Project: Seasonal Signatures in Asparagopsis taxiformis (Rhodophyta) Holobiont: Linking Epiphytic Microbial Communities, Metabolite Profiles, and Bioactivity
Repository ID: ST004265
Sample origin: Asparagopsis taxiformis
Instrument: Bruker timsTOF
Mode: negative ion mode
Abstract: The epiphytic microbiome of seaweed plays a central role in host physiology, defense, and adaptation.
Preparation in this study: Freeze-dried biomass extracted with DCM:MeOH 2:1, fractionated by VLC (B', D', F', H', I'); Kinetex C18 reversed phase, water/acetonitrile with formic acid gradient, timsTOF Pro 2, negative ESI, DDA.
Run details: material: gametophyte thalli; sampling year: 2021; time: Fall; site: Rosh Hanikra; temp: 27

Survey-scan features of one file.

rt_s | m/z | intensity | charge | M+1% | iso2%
352 | 388.798 | 2.3e3 | - | - | -
352 | 183.103 | 2.0e3 | - | - | -
352 | 374.711 | 1.6e3 | - | - | -
352 | 100.986 | 1.4e3 | - | - | -
354 | 544.655 | 5.8e3 | - | - | -
354 | 546.654 | 4.2e3 | - | - | -
354 | 542.658 | 3.9e3 | 1 | 46 | -
354 | 342.847 | 2.2e3 | - | - | -
356 | 230.811 | 6.8e3 | - | - | -
356 | 556.672 | 5.8e3 | 1 | 52 | -
356 | 502.682 | 5.6e3 | - | - | -
356 | 512.649 | 5.4e3 | - | - | -
356 | 518.643 | 4.8e3 | - | - | -
356 | 504.779 | 4.7e3 | - | - | -
356 | 502.780 | 3.9e3 | - | - | -
356 | 340.849 | 3.9e3 | - | - | -
356 | 578.595 | 3.3e3 | - | - | -
356 | 554.676 | 2.4e3 | - | - | -
356 | 580.593 | 2.3e3 | - | - | -
356 | 506.777 | 1.8e3 | - | - | -
356 | 555.676 | 1.6e3 | - | - | -
356 | 241.182 | 1.3e3 | - | - | -
356 | 627.321 | 1.3e3 | - | - | -
357 | 522.684 | 2.5e3 | - | - | -
357 | 444.757 | 2.0e3 | - | - | -
357 | 186.969 | 1.7e3 | - | - | -
358 | 494.814 | 3.1e3 | - | - | -
358 | 756.539 | 2.7e3 | - | - | -
358 | 590.643 | 2.6e3 | - | - | -
358 | 592.640 | 2.6e3 | - | - | -
358 | 754.540 | 2.1e3 | - | - | -
358 | 638.663 | 2.1e3 | - | - | -
358 | 662.756 | 2.0e3 | - | - | -
358 | 292.815 | 1.5e3 | - | - | -
358 | 612.639 | 1.2e3 | - | - | -
359 | 658.502 | 7.4e3 | 1 | 43 | -
359 | 656.504 | 2.8e3 | - | - | -
359 | 248.081 | 2.6e3 | - | - | -
359 | 640.660 | 2.3e3 | - | - | -
359 | 758.537 | 2.2e3 | - | - | -
359 | 602.599 | 2.0e3 | - | - | -
359 | 494.642 | 1.9e3 | - | - | -
359 | 646.767 | 1.8e3 | - | - | -
360 | 648.703 | 7.4e3 | 1 | 31 | 71
360 | 646.705 | 5.3e3 | 1 | 46 | -
360 | 614.598 | 5.1e3 | - | - | -
360 | 482.776 | 4.0e3 | - | - | -
360 | 708.603 | 2.2e3 | - | - | -
360 | 497.167 | 1.8e3 | - | - | -
360 | 601.677 | 1.6e3 | - | - | -
360 | 660.756 | 1.5e3 | - | - | -
360 | 496.639 | 1.4e3 | - | - | -
362 | 185.155 | 3.8e3 | - | - | -
362 | 534.806 | 3.4e3 | - | - | -
362 | 540.801 | 3.1e3 | - | - | -
362 | 535.808 | 3.0e3 | - | - | -
362 | 706.606 | 2.7e3 | - | - | -
362 | 524.669 | 2.1e3 | - | - | -
362 | 686.952 | 1.7e3 | - | - | -
362 | 616.595 | 1.5e3 | - | - | -
362 | 316.741 | 1.2e3 | - | - | -
363 | 648.584 | 3.9e3 | - | - | -
363 | 255.161 | 3.6e3 | - | - | -
363 | 522.670 | 2.8e3 | - | - | -
363 | 334.897 | 2.4e3 | - | - | -
363 | 550.726 | 2.1e3 | - | - | -
363 | 450.842 | 1.8e3 | - | - | -
363 | 770.564 | 1.8e3 | - | - | -
363 | 448.843 | 1.7e3 | - | - | -
363 | 674.717 | 1.6e3 | - | - | -
364 | 650.583 | 4.7e3 | - | - | -
364 | 652.581 | 3.8e3 | - | - | -
364 | 506.672 | 2.6e3 | - | - | -
364 | 400.869 | 1.8e3 | - | - | -
364 | 684.953 | 1.7e3 | - | - | -
364 | 552.724 | 1.7e3 | - | - | -
364 | 876.847 | 1.5e3 | - | - | -
364 | 672.720 | 1.3e3 | - | - | -
366 | 252.752 | 6.5e3 | - | - | -
366 | 250.754 | 6.2e3 | - | - | -
366 | 421.801 | 4.9e3 | - | - | -
366 | 796.501 | 4.5e3 | 1 | 27 | 81
366 | 604.677 | 4.3e3 | - | - | -
366 | 800.496 | 2.7e3 | - | - | -
366 | 248.756 | 2.4e3 | - | - | -
366 | 792.506 | 2.1e3 | - | - | -
366 | 600.680 | 2.0e3 | - | - | -
366 | 526.745 | 1.9e3 | - | - | -
366 | 582.657 | 1.6e3 | - | - | -
367 | 764.547 | 7.6e3 | 1 | 29 | 68
367 | 762.549 | 5.5e3 | - | - | -
367 | 419.802 | 5.0e3 | - | - | -
367 | 794.503 | 3.9e3 | 1 | 37 | -
367 | 728.692 | 3.6e3 | - | - | -
367 | 602.679 | 3.5e3 | 1 | 42 | -
367 | 809.520 | 2.5e3 | - | - | -
367 | 768.546 | 2.4e3 | - | - | -
367 | 657.505 | 2.1e3 | - | - | -
367 | 209.155 | 1.7e3 | - | - | -
369 | 654.591 | 5.6e3 | - | - | -
